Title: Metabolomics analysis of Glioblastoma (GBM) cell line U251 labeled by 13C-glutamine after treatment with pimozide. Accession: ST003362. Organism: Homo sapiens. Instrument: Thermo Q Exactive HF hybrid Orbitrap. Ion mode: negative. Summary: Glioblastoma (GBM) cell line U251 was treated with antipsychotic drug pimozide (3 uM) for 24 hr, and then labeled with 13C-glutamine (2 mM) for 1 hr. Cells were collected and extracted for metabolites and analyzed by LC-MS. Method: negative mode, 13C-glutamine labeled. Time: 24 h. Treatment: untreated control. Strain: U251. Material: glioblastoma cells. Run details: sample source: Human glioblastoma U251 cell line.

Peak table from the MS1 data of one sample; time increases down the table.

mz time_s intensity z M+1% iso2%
177.041 100 8.7e5 - - -
88.040 100 8.2e5 - - -
177.051 100 7.7e5 - - -
176.056 100 7.4e5 - - -
124.991 100 6.6e5 - - -
242.078 100 6.6e5 - - -
332.109 100 5.5e5 - - -
149.028 100 5.5e5 - - -
281.054 100 5.5e5 - - -
156.030 100 5.5e5 - - -
243.062 100 5.5e5 - - -
576.030 100 5.5e5 - - -
305.018 100 5.2e5 - - -
149.046 100 5.0e5 - - -
111.009 100 5.0e5 - - -
139.051 100 5.0e5 - - -
286.054 100 4.5e5 - - -
434.052 100 4.4e5 - - -
390.115 100 4.0e5 - - -
662.604 100 4.0e5 - - -
302.031 100 3.8e5 - - -
563.952 100 3.8e5 - - -
288.083 100 3.8e5 - - -
233.078 100 3.4e5 - - -
162.041 100 3.2e5 - - -
362.051 100 3.2e5 - - -
92.034 100 3.0e5 - - -
702.086 100 2.8e5 - - -
558.064 100 2.7e5 - - -
592.042 100 2.6e5 2 36 -
166.051 100 2.5e5 - - -
262.043 100 2.5e5 - - -
129.019 100 2.3e5 - - -
229.083 100 2.1e5 - - -
171.030 100 2.1e5 - - -
239.044 100 1.9e5 - - -
604.070 100 1.4e6 1 21 -
146.028 100 1.3e6 - - -
588.074 100 1.3e6 1 19 -
114.020 100 9.1e5 - - -
221.030 100 6.2e5 - - -
205.035 100 4.5e5 - - -
203.020 100 3.1e5 - - -
119.035 100 2.7e5 - - -
293.045 100 2.5e5 - - -
291.452 100 2.3e5 - - -
404.131 100 2.2e5 - - -
154.999 100 2.2e5 - - -
329.022 100 2.1e5 - - -
189.052 100 2.1e5 - - -
148.980 101 8.2e5 - - -
566.090 101 5.5e5 - - -
100.023 101 5.4e5 - - -
144.012 101 5.3e5 - - -
125.001 101 3.1e5 - - -
764.051 101 2.2e5 - - -
519.083 101 2.2e5 - - -
254.071 101 4.6e5 - - -
503.106 101 3.7e5 - - -
204.033 101 3.2e5 - - -
253.040 101 2.2e5 - - -
248.023 101 5.1e5 - - -
249.055 101 3.5e5 - - -
216.031 101 7.5e5 - - -
527.970 101 4.3e5 - - -
365.037 101 2.6e5 - - -
102.056 101 2.0e5 - - -
359.995 101 1.6e5 - - -
431.051 102 2.0e5 - - -
310.090 102 1.5e6 - - -
288.065 102 3.6e5 - - -
119.017 102 3.2e5 - - -
331.068 102 2.2e5 - - -
404.051 102 1.3e6 - - -
272.088 102 1.2e6 - - -
366.033 102 6.6e5 - - -
134.018 102 4.4e5 - - -
623.194 102 3.6e5 - - -
401.062 102 3.3e5 - - -
679.107 102 2.8e5 - - -
642.157 102 2.0e5 - - -
195.051 102 1.8e5 - - -
616.166 102 2.2e5 - - -
161.046 102 1.7e5 - - -
332.071 102 1.6e5 - - -
409.066 102 3.4e5 - - -
277.105 102 2.9e5 - - -
371.050 102 1.7e5 - - -
640.159 102 1.4e6 1 21 -
651.116 102 1.9e5 - - -
657.124 103 8.1e5 1 33 -
335.071 103 1.9e5 - - -
262.057 103 1.8e5 - - -
645.176 103 1.8e5 - - -
349.049 103 2.6e5 - - -
662.151 103 2.1e5 - - -
401.991 103 3.1e5 - - -
396.045 103 1.2e6 1 13 -
344.032 103 1.0e6 - - -
330.053 103 8.3e5 - - -
426.025 103 7.1e5 1 11 -
369.051 103 4.8e5 - - -
334.079 103 3.1e5 - - -
393.030 103 2.5e5 - - -
403.990 103 1.6e5 - - -
304.078 104 9.4e5 1 12 -
235.046 104 5.7e5 - - -
391.033 104 5.3e5 - - -
443.976 104 3.9e5 - - -
445.973 104 2.9e5 - - -
448.014 104 2.5e5 - - -
380.008 104 2.2e5 - - -
148.033 104 1.4e6 1 19 18
115.004 105 9.4e5 1 4 -
287.994 105 1.2e6 1 8 2
134.036 105 4.1e5 - - -
103.040 105 4.0e5 - - -
222.099 105 3.1e5 - - -
309.976 105 2.8e5 - - -
226.970 105 1.6e5 - - -
204.988 105 3.2e5 - - -
248.960 106 2.4e5 - - -
149.056 106 2.0e5 - - -
209.021 106 2.0e5 - - -
147.049 107 1.7e5 - - -
161.842 107 3.5e5 - - -
124.007 107 2.4e5 - - -
158.847 107 9.2e5 - - -
113.989 107 3.7e5 - - -
125.873 107 3.0e5 - - -
193.816 107 2.8e5 - - -
207.837 107 2.7e5 - - -
104.954 107 1.4e6 - - -
128.960 107 5.4e5 - - -
215.033 107 4.1e5 - - -
204.004 107 2.2e5 - - -
257.820 107 1.9e5 - - -
180.973 107 4.9e5 - - -
252.880 107 1.8e5 - - -
166.833 107 5.1e5 1 5 -
110.899 107 2.0e5 - - -
118.931 107 1.9e5 - - -
154.928 108 1.1e6 - - -
96.922 108 7.3e5 - - -
152.884 108 4.3e5 - - -
213.889 108 3.2e5 - - -
225.062 108 3.1e5 - - -
170.944 108 2.5e5 - - -
238.932 108 2.1e5 - - -
255.822 108 2.0e5 - - -
268.801 108 2.0e5 - - -
212.887 108 1.8e5 - - -
132.946 108 5.3e5 - - -
150.887 108 4.4e5 - - -
156.925 108 3.6e5 - - -
108.902 108 3.1e5 - - -
154.919 108 2.6e5 - - -
215.886 108 2.1e5 - - -
134.943 108 1.9e5 - - -
127.870 108 1.7e5 - - -
272.956 111 2.0e5 - - -
328.919 111 1.8e5 - - -
248.978 111 1.3e6 1 9 30
270.960 111 6.8e5 - - -
259.006 111 4.4e5 - - -
176.056 111 3.2e5 - - -
254.989 112 2.6e5 1 15 -
173.009 112 4.2e5 - - -
213.002 112 3.4e5 - - -
115.022 112 8.3e5 - - -
252.992 112 6.8e5 1 18 -
217.015 112 3.3e5 1 25 -
280.988 112 2.6e5 - - -
113.015 112 2.4e5 - - -
263.020 112 2.0e5 - - -
274.973 112 3.6e5 1 21 -
177.023 112 1.9e5 - - -
112.012 112 2.3e5 - - -
114.019 113 7.3e5 - - -
69.009 114 3.4e5 - - -
86.008 115 1.6e5 - - -
607.077 116 3.0e5 - - -
252.880 121 1.6e5 - - -
628.056 121 3.3e5 - - -
215.886 121 2.3e5 - - -
213.889 122 3.4e5 - - -
166.833 122 4.9e5 - - -
127.870 122 1.8e5 - - -
193.815 122 2.7e5 - - -
163.840 122 3.2e5 - - -
201.802 123 5.4e5 - - -
125.873 123 2.9e5 - - -
161.843 123 3.4e5 - - -
180.900 123 1.8e5 - - -
205.840 127 3.1e5 - - -
86.008 128 1.6e5 - - -
207.837 129 2.8e5 - - -
289.067 130 5.8e5 - - -
216.031 130 2.8e5 - - -
221.082 132 1.5e6 1 15 -
199.097 132 2.1e5 1 10 -
253.083 133 1.2e6 1 12 -
185.082 133 3.9e5 1 10 -
211.097 133 1.9e5 - - -
129.056 133 2.4e5 - - -
255.822 133 3.1e5 - - -
257.819 133 3.2e5 - - -
121.030 134 3.8e5 - - -
278.152 135 8.0e5 1 14 32
310.163 135 2.6e5 - - -
83.025 135 1.7e5 - - -
171.066 136 2.9e5 1 6 -
127.001 138 6.1e5 - - -
204.944 140 1.6e5 - - -
293.894 141 1.6e5 - - -
169.029 142 1.7e5 - - -
132.049 143 1.9e5 - - -
78.959 143 1.7e5 - - -
228.160 143 6.2e5 1 12 -
134.047 143 1.3e6 - - -
138.020 143 5.8e5 - - -
176.936 143 5.7e5 - - -
201.040 143 2.3e5 - - -
159.103 143 1.6e5 - - -
157.051 143 6.0e5 1 7 -
145.087 144 2.7e5 - - -
250.121 144 1.6e5 - - -
113.003 145 2.4e5 - - -
228.993 145 1.6e5 - - -
166.015 145 3.0e5 1 6 -
148.034 146 2.2e5 - - -
117.056 146 3.3e5 - - -
231.062 147 2.9e5 - - -
152.047 147 4.0e5 - - -
178.026 148 2.6e5 - - -
261.072 149 1.6e5 - - -
175.016 149 2.6e5 - - -
177.023 149 1.1e6 - - -
133.033 149 3.6e5 - - -
176.019 149 2.2e5 - - -
129.019 149 1.1e6 - - -
160.062 151 1.0e6 - - -
248.023 151 2.0e5 - - -
272.088 152 2.4e5 - - -
613.161 152 4.9e5 1 29 -
310.090 152 3.3e5 - - -
635.142 152 2.7e5 1 28 18
116.035 152 1.6e5 - - -
618.177 152 2.6e5 1 23 -
313.088 153 4.2e5 1 6 -
309.088 153 4.3e5 - - -
115.022 155 4.1e5 - - -
111.009 155 1.2e6 - - -
197.038 155 3.5e5 - - -
162.023 155 4.2e5 - - -
114.019 156 4.0e5 - - -
118.014 156 4.4e5 - - -
182.990 157 4.1e5 - - -
187.004 157 2.4e5 - - -
71.014 157 2.8e5 1 6 7
172.962 157 2.2e5 - - -
74.024 157 1.7e5 - - -
304.078 158 1.8e5 - - -
217.083 159 5.1e5 - - -
248.976 162 1.8e5 - - -
217.016 163 2.1e5 - - -
136.863 165 3.3e5 - - -
132.868 166 8.8e5 - - -
159.030 167 2.3e5 - - -
134.865 167 8.6e5 - - -
161.842 170 2.0e5 - - -
158.847 171 5.3e5 - - -
259.005 171 2.5e5 - - -
166.833 171 2.9e5 - - -
168.067 172 2.5e5 - - -
186.113 173 4.8e5 - - -
119.017 175 1.2e6 - - -
118.014 175 2.0e5 - - -
117.010 175 1.7e5 - - -
86.008 177 1.6e5 - - -
275.845 177 5.2e5 - - -
277.841 178 4.6e5 - - -
128.035 179 1.2e6 1 7 -
348.898 179 1.6e5 1 8 98
289.067 180 2.9e5 - - -
332.893 181 1.7e5 - - -
86.008 181 1.6e5 - - -
295.890 182 5.3e5 - - -
288.876 182 2.4e5 - - -
293.893 183 5.5e5 - - -
297.887 183 1.8e5 - - -
290.873 185 2.2e5 - - -
281.855 187 3.3e5 - - -
258.818 195 1.6e5 - - -
179.841 196 7.4e5 - - -
259.816 196 7.2e5 - - -
181.838 196 6.3e5 1 2 -
200.805 197 2.1e5 - - -
177.845 198 1.8e5 - - -
209.834 201 8.8e5 - - -
125.873 201 7.4e5 - - -
190.929 201 6.7e5 1 5 -
127.870 201 4.9e5 - - -
259.004 201 2.0e5 - - -
203.844 201 1.9e5 - - -
161.850 201 1.9e5 - - -
203.799 201 1.7e5 - - -
198.808 201 4.4e5 - - -
169.834 201 1.8e5 - - -
183.834 202 2.0e5 - - -
163.847 202 1.7e5 - - -
215.868 202 5.8e5 - - -
217.865 202 3.7e5 - - -
174.840 203 3.8e5 - - -
172.843 204 3.8e5 - - -
193.816 204 9.5e5 - - -
196.811 206 3.6e5 - - -
279.857 206 7.5e5 1 7 -
277.860 207 8.0e5 1 8 -
281.874 207 3.0e5 - - -
283.871 207 2.7e5 - - -
146.939 208 3.5e5 - - -
119.908 208 1.8e5 - - -
163.897 209 2.1e5 - - -
241.884 209 2.0e5 - - -
121.033 212 1.4e6 - - -
290.928 212 4.0e5 - - -
292.926 212 3.9e5 - - -
276.017 212 1.7e5 1 7 18
198.075 212 4.1e5 - - -
206.973 217 2.0e5 - - -
340.908 217 2.9e5 1 14 95
248.054 217 8.7e5 - - -
238.025 217 2.3e5 - - -
73.029 218 1.7e5 - - -
281.035 218 2.7e5 1 10 -
208.028 218 1.4e6 - - -
279.039 218 8.7e5 - - -
154.062 218 2.7e5 - - -
243.062 218 1.9e5 - - -
174.041 218 1.7e5 - - -
130.051 218 8.7e5 - - -
189.060 220 3.8e5 - - -
147.030 221 4.0e5 - - -
191.020 221 6.5e5 - - -
195.033 222 2.8e5 - - -
325.079 222 2.0e5 1 7 -
240.051 223 5.2e5 - - -
419.987 223 3.7e5 - - -
110.025 223 1.7e5 - - -
444.927 223 1.6e5 - - -
175.025 224 3.7e5 - - -
145.992 224 2.0e5 - - -
205.036 224 1.7e5 - - -
154.869 228 1.6e5 - - -
155.866 228 8.2e5 - - -
153.869 229 1.3e6 - - -
178.978 230 4.0e5 - - -
157.863 230 1.7e5 - - -
150.056 230 1.6e5 - - -
204.043 230 2.4e5 - - -
276.017 232 2.8e5 - - -
162.023 232 5.8e5 1 6 5
198.075 232 7.2e5 - - -
213.010 234 2.9e5 1 16 -
290.928 237 4.7e5 1 10 93
144.965 237 1.7e5 - - -
149.994 238 1.1e6 1 6 -
303.083 238 8.6e5 1 13 2
340.908 239 1.8e5 1 15 -
139.002 240 2.3e5 - - -
130.051 243 1.1e6 - - -
253.083 243 3.5e5 1 12 -
96.960 244 5.6e5 - - -
124.955 244 2.6e5 - - -
145.992 244 2.0e5 - - -
98.949 245 3.5e5 - - -
180.989 246 2.9e5 - - -
244.985 246 3.6e5 - - -
308.997 246 3.2e5 - - -
98.956 246 3.3e5 - - -
218.986 247 1.6e5 - - -
248.054 247 9.0e5 1 12 -
238.025 247 2.5e5 - - -
383.122 247 1.9e5 - - -
192.991 247 2.0e5 - - -
128.997 247 1.7e5 - - -
194.989 248 1.1e6 1 4 -
293.179 248 4.7e5 1 16 -
162.999 248 2.4e5 - - -
309.173 248 2.3e5 1 17 -
373.011 248 1.7e5 - - -
212.979 248 3.1e5 - - -
168.989 248 5.3e5 - - -
341.004 248 2.0e5 - - -
99.926 248 9.7e5 - - -
279.163 248 1.6e5 - - -
118.924 248 2.2e5 1 14 -
149.987 249 3.4e5 - - -
291.007 249 3.3e5 - - -
